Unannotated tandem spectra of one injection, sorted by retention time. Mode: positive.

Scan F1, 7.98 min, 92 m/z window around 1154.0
Mass	465.2790	619.3415	818.4321	952.4447	956.4163	979.4828	988.2372	989.4852	1014.5359	1101.4171	1142.0934	1142.5894	1143.1025	1143.5913	1144.0687	1144.5627	1144.6052	1145.0474	1150.5732	1153.5730	1155.1135	1164.0851	1170.5017	1172.0647	1172.5514	1173.0580	1175.5541	1183.5333
Intensity	26.27	27.86	20.72	17.26	20.35	20.08	22.75	28.98	16.77	18.57	86.91	100.00	72.90	53.32	37.79	17.77	23.80	20.04	27.91	23.40	17.90	17.97	17.46	25.90	27.54	30.40	19.75	18.12

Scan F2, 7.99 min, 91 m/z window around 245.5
Mass	137.9608	141.9561	149.0196	155.0000	182.9581	190.9328	201.0051	205.0833	207.0315	208.9422	214.9142	215.1212	217.1024	223.0609	223.0895	223.9857	224.0631	224.1241	225.0487	230.8872	239.0865	246.8589	258.8852	267.0597	275.8898	279.1566	281.0474	282.0453
Intensity	21.42	47.63	73.58	32.13	84.81	27.93	20.92	40.75	47.78	31.52	32.47	22.49	50.63	100.00	52.15	77.44	24.23	29.27	30.35	34.47	32.28	26.66	25.56	43.48	20.85	44.07	54.20	20.62

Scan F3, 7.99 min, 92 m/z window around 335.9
Mass	214.9137	258.8605	262.8563	265.0210	272.8794	281.0478	282.0507	283.0478	284.0457	294.8638	297.0790	298.0785	299.0614	300.0641	300.8793	301.0612	301.1365	302.1451	308.0859	313.9025	318.8867	331.9099	341.9003	354.9285	355.0648	356.0701	371.0951	371.3127
Intensity	3.50	9.11	3.62	3.45	7.14	100.00	29.91	18.60	3.90	4.66	70.95	20.17	23.51	5.34	10.58	3.41	31.40	4.93	12.31	13.39	4.32	4.08	5.93	4.22	10.68	5.00	9.52	5.77

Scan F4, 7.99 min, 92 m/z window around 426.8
Mass	352.7778	367.8081	371.7902	372.8027	373.2793	399.3462	403.8079	404.7954	406.2161	408.7810	425.2118	431.2026	431.8062	432.8791	435.8026	441.7987	443.8000	445.1150	445.7891	446.1207	446.8136	449.7831	454.7795	455.2813	455.7819	467.8016	473.2397	504.3170
Intensity	3.23	3.19	5.07	2.83	2.89	4.18	2.95	3.28	3.51	2.85	3.09	2.71	2.65	3.50	3.04	7.39	2.69	2.97	6.48	2.81	2.64	8.40	100.00	45.73	11.06	2.64	3.02	4.66

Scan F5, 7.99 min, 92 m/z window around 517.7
Mass	116.0143	133.0404	371.7922	441.7978	442.7991	443.7989	445.7943	446.7914	448.8395	449.7877	459.8095	495.6895	496.1939	513.8231	514.0161	527.2466	544.2137	544.7160	592.7408	593.2430	601.2520	601.7535	611.2908	611.7942	612.2955	619.2836	672.7522	673.2577
Intensity	11.61	12.01	11.58	42.26	16.28	13.94	43.02	12.55	10.01	13.83	9.06	35.82	14.93	14.87	14.66	15.55	37.60	13.17	17.99	11.79	37.60	27.12	100.00	67.82	23.16	10.33	15.56	10.47

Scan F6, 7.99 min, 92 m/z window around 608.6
Mass	120.0784	136.0730	166.0838	495.6879	544.2170	601.2508	627.2532	638.0322	638.2814	638.5287	642.0283	642.2738	642.5229	642.7773	646.0202	646.2686	646.5138	672.7586	673.2560	673.7567	756.8030	757.2988	764.3488	788.3553	990.3729	1037.5204	1038.5198	1039.5079
Intensity	22.19	16.05	35.18	16.06	14.82	17.21	16.98	15.92	20.90	26.37	99.76	100.00	64.79	38.92	22.29	24.56	22.17	70.90	46.31	22.28	26.15	24.15	22.55	23.54	22.88	28.20	16.19	15.60

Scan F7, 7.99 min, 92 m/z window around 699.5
Mass	105.0629	120.0779	129.1013	136.0716	166.0811	177.0999	227.1027	300.1180	620.2110	655.5083	655.7612	659.7426	660.0021	660.2452	664.2254	672.7610	673.2620	690.3755	730.2953	743.3126	746.8585	747.3702	764.3561	765.3570	913.4615	1162.5424	1163.5673	1180.5970
Intensity	35.35	99.80	48.66	100.00	45.80	64.65	30.69	25.83	25.88	28.17	26.05	31.27	33.13	29.64	27.27	28.88	35.84	42.29	30.69	27.29	42.43	51.03	50.34	35.55	38.96	31.45	26.27	35.06

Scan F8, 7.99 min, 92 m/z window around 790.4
Mass	120.0784	129.1007	147.1101	199.1779	260.1963	373.2786	465.2770	504.3137	596.7944	605.3040	605.8055	756.0596	756.3878	762.7004	763.0336	846.4718	937.4843	961.4951	962.5021	963.5032	977.4849	994.5018	995.5059	1074.5764	1075.5834	1108.5399	1109.5499	1191.5823
Intensity	15.22	17.35	14.22	15.64	13.50	14.78	13.79	13.79	14.54	24.88	16.03	25.17	29.44	16.59	18.01	24.02	17.82	100.00	49.17	18.32	17.91	25.22	17.70	38.79	19.04	28.17	16.30	14.29

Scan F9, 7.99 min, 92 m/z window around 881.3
Mass	136.0728	167.0789	224.0999	227.0999	281.1210	340.1828	672.7574	756.8007	757.3044	764.3528	869.8494	870.3484	926.3883	926.8909	927.3945	982.9316	983.4306	983.9308	990.3736	1011.4487	1011.9468	1012.4460	1039.9553	1040.4589	1040.9541	1122.9888	1123.4913	1123.9966
Intensity	37.99	44.31	39.75	40.36	37.84	44.21	39.94	70.51	51.56	70.90	49.39	49.68	64.99	62.55	40.31	83.40	85.40	54.59	86.72	51.76	56.79	40.04	100.00	99.95	69.82	72.31	79.98	51.81

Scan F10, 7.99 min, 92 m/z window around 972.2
Mass	279.1298	546.2009	557.3102	790.4451	811.3719	829.6149	830.6062	850.4604	850.9525	855.6298	869.2733	869.9197	895.8920	931.9452	932.4435	932.9391	935.4158	936.3998	953.5104	961.4981	983.4216	990.4064	1015.5287	1016.5377	1016.5773	1017.5491	1113.3633	1143.4500
Intensity	21.72	17.33	13.44	15.64	18.12	14.50	14.89	13.51	17.00	13.95	14.45	18.36	18.63	28.54	18.54	13.76	16.61	14.18	14.72	38.89	18.27	15.00	100.00	55.62	13.46	21.19	16.80	15.67

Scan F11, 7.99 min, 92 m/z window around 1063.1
Mass	300.1232	764.3390	831.2640	834.4010	848.6169	850.9320	869.2338	883.4059	889.2014	893.8971	932.1927	935.3914	941.2014	950.5674	951.5456	1023.5670	1037.3282	1037.3816	1037.5239	1038.5197	1038.5876	1039.5316	1041.4980	1053.2891	1063.4738	1063.5204	1074.6013	1128.4723
Intensity	10.74	27.27	12.40	13.16	11.05	14.03	11.56	11.28	10.57	10.59	11.20	19.30	10.86	17.94	14.05	11.33	23.56	10.60	100.00	51.42	15.48	24.82	13.48	10.68	10.72	14.03	11.61	11.90

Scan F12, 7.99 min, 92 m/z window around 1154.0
Mass	110.0693	437.2806	465.2779	504.3219	833.8835	1039.4720	1046.4785	1108.5355	1109.5695	1142.0946	1142.5830	1142.6132	1143.0867	1143.5815	1143.6196	1144.0642	1144.5737	1151.1014	1164.5468	1165.5753	1169.5703	1171.0466	1171.5219	1172.0212	1172.5325	1172.5696	1180.5588	1195.0310
Intensity	26.81	28.42	28.59	18.69	22.88	19.80	24.35	19.13	19.80	100.00	82.23	62.26	78.52	51.27	22.72	20.04	18.76	24.19	18.93	22.31	21.68	18.98	18.98	21.70	29.17	19.59	23.14	22.60

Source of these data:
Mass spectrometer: TripleTOF 6600
